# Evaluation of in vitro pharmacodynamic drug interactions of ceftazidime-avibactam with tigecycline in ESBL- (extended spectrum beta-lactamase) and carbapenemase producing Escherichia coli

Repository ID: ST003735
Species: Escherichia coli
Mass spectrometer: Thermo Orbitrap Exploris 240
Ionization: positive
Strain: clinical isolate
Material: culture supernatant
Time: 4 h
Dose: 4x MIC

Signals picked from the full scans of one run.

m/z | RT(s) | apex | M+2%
133.0316 | 6 | 5.9e5 | -
118.0861 | 7 | 2.6e6 | -
90.0548 | 7 | 1.8e6 | -
86.0963 | 8 | 3.6e6 | -
132.1017 | 11 | 5.5e6 | -
60.0443 | 15 | 8.5e5 | -
104.0705 | 17 | 1.1e6 | -
132.1017 | 18 | 5.6e6 | -
86.0963 | 18 | 3.7e6 | -
118.0861 | 18 | 2.6e6 | -
133.0316 | 21 | 5.9e5 | -
132.1017 | 28 | 5.6e6 | -
86.0963 | 28 | 3.4e6 | -
90.0548 | 28 | 1.8e6 | -
72.0806 | 28 | 1.9e6 | -
104.0705 | 29 | 1.2e6 | -
132.1016 | 31 | 5.3e6 | -
86.0963 | 32 | 3.6e6 | -
86.0963 | 40 | 3.4e6 | -
60.0443 | 40 | 9.3e5 | -
708.5104 | 41 | 1.5e6 | -
654.3309 | 41 | 7.6e5 | -
371.1010 | 41 | 7.6e5 | -
628.1939 | 41 | 5.9e5 | -
506.2956 | 42 | 5.9e6 | 5
434.2746 | 42 | 3.5e6 | -
502.3159 | 42 | 2.7e6 | -
518.2955 | 42 | 2.6e6 | -
520.3113 | 42 | 1.8e6 | 16
422.2535 | 42 | 1.6e6 | -
446.2745 | 42 | 1.6e6 | -
606.3477 | 42 | 1.2e6 | -
534.3269 | 42 | 1.1e6 | -
510.3058 | 42 | 9.1e5 | -
410.2535 | 42 | 7.6e5 | -
443.2272 | 42 | 7.0e5 | -
383.2063 | 42 | 6.8e5 | -
507.2712 | 42 | 5.4e5 | -
357.1906 | 43 | 5.3e6 | -
485.2894 | 43 | 4.0e6 | 12
404.2277 | 43 | 3.7e6 | -
369.1906 | 43 | 3.2e6 | -
492.2799 | 43 | 2.3e6 | -
355.1749 | 43 | 2.1e6 | -
322.2011 | 43 | 1.9e6 | -
389.2169 | 43 | 1.9e6 | -
329.1956 | 43 | 1.7e6 | -
401.2168 | 43 | 1.5e6 | -
504.2798 | 43 | 1.4e6 | -
305.1745 | 43 | 1.3e6 | -
556.4414 | 43 | 1.2e6 | -
341.1956 | 43 | 1.1e6 | -
432.2588 | 43 | 1.1e6 | -
371.2061 | 43 | 1.0e6 | -
385.2219 | 43 | 8.9e5 | -
343.1749 | 43 | 7.9e5 | -
265.1433 | 43 | 7.8e5 | -
297.1694 | 43 | 7.7e5 | -
327.1800 | 43 | 7.7e5 | -
420.2591 | 43 | 7.5e5 | -
592.3320 | 43 | 7.4e5 | -
380.3369 | 43 | 7.1e5 | -
363.3103 | 43 | 6.8e5 | -
387.2010 | 43 | 6.6e5 | -
644.4935 | 43 | 6.5e5 | -
333.2996 | 43 | 6.0e5 | -
411.1987 | 43 | 5.4e5 | -
680.4793 | 44 | 6.3e6 | 11
269.1382 | 44 | 5.6e6 | -
241.1433 | 44 | 3.4e6 | -
301.1643 | 44 | 2.4e6 | -
257.1383 | 44 | 2.1e6 | -
424.3630 | 44 | 1.5e6 | -
318.1909 | 44 | 1.4e6 | -
512.4152 | 44 | 1.2e6 | -
255.1226 | 44 | 1.2e6 | -
229.1433 | 44 | 1.2e6 | -
468.3891 | 44 | 1.1e6 | -
504.3233 | 44 | 1.0e6 | -
163.0752 | 44 | 9.4e5 | -
600.4675 | 44 | 9.4e5 | -
685.4345 | 44 | 8.2e5 | -
209.1171 | 44 | 7.8e5 | -
195.1014 | 44 | 7.4e5 | -
306.1908 | 44 | 6.8e5 | -
227.1277 | 44 | 6.6e5 | -
181.1222 | 44 | 6.6e5 | -
778.5156 | 44 | 6.4e5 | -
319.2840 | 44 | 6.2e5 | -
169.1222 | 44 | 6.0e5 | -
475.2972 | 44 | 6.0e5 | -
107.0854 | 44 | 5.4e5 | -
135.0803 | 44 | 5.3e5 | -
543.2790 | 44 | 5.3e5 | -
415.2114 | 45 | 5.7e6 | -
536.1649 | 45 | 3.5e6 | 22
432.2380 | 45 | 1.5e6 | -
387.1930 | 46 | 4.0e6 | -
338.3415 | 46 | 3.6e6 | -
326.3779 | 46 | 2.2e6 | -
